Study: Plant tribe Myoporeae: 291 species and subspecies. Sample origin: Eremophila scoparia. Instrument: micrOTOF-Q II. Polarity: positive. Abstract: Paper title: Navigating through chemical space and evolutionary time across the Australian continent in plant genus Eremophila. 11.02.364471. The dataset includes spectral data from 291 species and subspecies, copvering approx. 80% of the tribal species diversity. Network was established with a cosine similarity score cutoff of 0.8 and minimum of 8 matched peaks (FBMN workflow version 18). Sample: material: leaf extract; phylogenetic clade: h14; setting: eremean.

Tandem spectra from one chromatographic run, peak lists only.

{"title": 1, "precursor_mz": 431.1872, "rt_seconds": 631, "peaks": [[255.100,100],[357.131,41],[237.090,25],[297.111,19],[358.128,15],[256.104,13],[245.135,12],[315.120,11],[311.161,10],[293.161,10],[298.112,9],[358.211,9],[235.108,9],[210.111,8],[211.124,8],[333.810,7],[241.086,7],[371.161,7]]}

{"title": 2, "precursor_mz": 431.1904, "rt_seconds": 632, "peaks": [[255.101,100],[357.130,40],[297.112,26],[237.090,14],[293.159,13],[256.104,12],[358.134,9],[375.140,8],[311.159,7],[315.124,7],[211.113,7],[353.164,5],[213.056,5],[298.118,4]]}

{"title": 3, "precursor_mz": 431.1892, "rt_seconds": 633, "peaks": [[255.101,100],[357.133,41],[297.113,20],[237.090,16],[256.107,15],[315.122,13],[358.134,10],[311.158,9],[211.112,8],[293.160,7],[298.115,7],[353.178,5],[312.165,4]]}

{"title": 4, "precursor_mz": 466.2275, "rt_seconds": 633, "peaks": [[255.101,100],[95.086,96],[357.132,69],[311.167,45],[203.066,30],[293.155,30],[256.103,25],[315.123,18],[358.138,17],[211.106,16],[297.114,14],[229.085,13],[67.054,11],[375.145,11],[241.082,11],[312.169,9],[371.187,9],[353.168,7]]}

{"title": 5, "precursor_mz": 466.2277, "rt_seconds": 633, "peaks": [[255.102,100],[95.085,80],[357.134,63],[311.162,39],[293.152,26],[256.104,21],[315.122,18],[203.074,15],[211.113,14],[297.111,13],[241.089,13],[358.139,12],[121.101,12],[229.088,10],[353.182,9],[375.136,8],[237.097,7],[96.088,7]]}

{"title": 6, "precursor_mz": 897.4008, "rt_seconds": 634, "peaks": [[357.133,100],[431.207,75],[375.143,66],[311.163,65],[413.195,53],[315.124,50],[255.099,27],[358.137,23],[371.183,23],[432.209,19],[95.086,18],[316.122,13],[414.200,13],[353.177,11],[255.135,11],[312.165,11],[376.145,10],[433.215,8]]}

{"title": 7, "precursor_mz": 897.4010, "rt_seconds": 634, "peaks": [[357.131,100],[431.207,78],[375.144,50],[315.124,45],[311.163,43],[413.193,34],[358.134,18],[371.183,16],[95.086,14],[432.209,14],[255.104,12],[414.196,11],[312.164,10],[316.125,9],[376.157,9],[433.219,9],[415.208,9],[449.219,7]]}

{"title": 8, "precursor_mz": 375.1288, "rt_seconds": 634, "peaks": [[255.099,100],[237.090,68],[297.110,58],[211.116,24],[256.106,22],[357.140,21],[257.086,16],[213.054,14],[239.072,12],[298.122,10],[171.082,9],[315.107,8],[258.079,8],[227.113,8],[183.078,8],[201.047,7],[238.096,7],[358.125,7]]}

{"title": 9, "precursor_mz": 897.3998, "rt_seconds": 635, "peaks": [[357.132,100],[315.123,72],[431.205,63],[375.143,56],[311.164,46],[413.196,42],[433.223,26],[358.139,17],[371.182,16],[312.169,16],[255.104,15],[432.210,15],[414.196,14],[415.214,13],[376.146,12],[95.087,12],[316.128,10],[372.193,6]]}

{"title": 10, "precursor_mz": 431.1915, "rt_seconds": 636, "peaks": [[255.102,100],[357.133,42],[297.111,20],[256.106,17],[237.095,13],[315.122,11],[311.170,9],[313.181,9],[358.136,8],[211.112,7],[373.200,6],[209.095,6],[293.157,6],[355.186,5],[298.115,5],[213.057,5],[227.074,4]]}

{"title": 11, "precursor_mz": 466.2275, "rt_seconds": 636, "peaks": [[255.100,100],[95.086,78],[357.133,71],[313.180,48],[415.214,47],[433.223,43],[311.163,38],[293.155,27],[355.189,25],[373.196,25],[203.066,21],[256.106,20],[358.135,17],[269.185,16],[315.126,15],[297.112,15],[241.083,14],[229.087,13]]}

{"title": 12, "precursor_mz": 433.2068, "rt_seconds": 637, "peaks": [[255.101,100],[313.182,42],[357.133,38],[256.105,36],[355.187,34],[297.117,24],[373.200,23],[358.141,19],[237.091,15],[311.157,14],[269.188,13],[314.185,11],[211.109,11],[375.182,10],[293.151,9],[415.203,9],[298.112,9],[271.132,9]]}
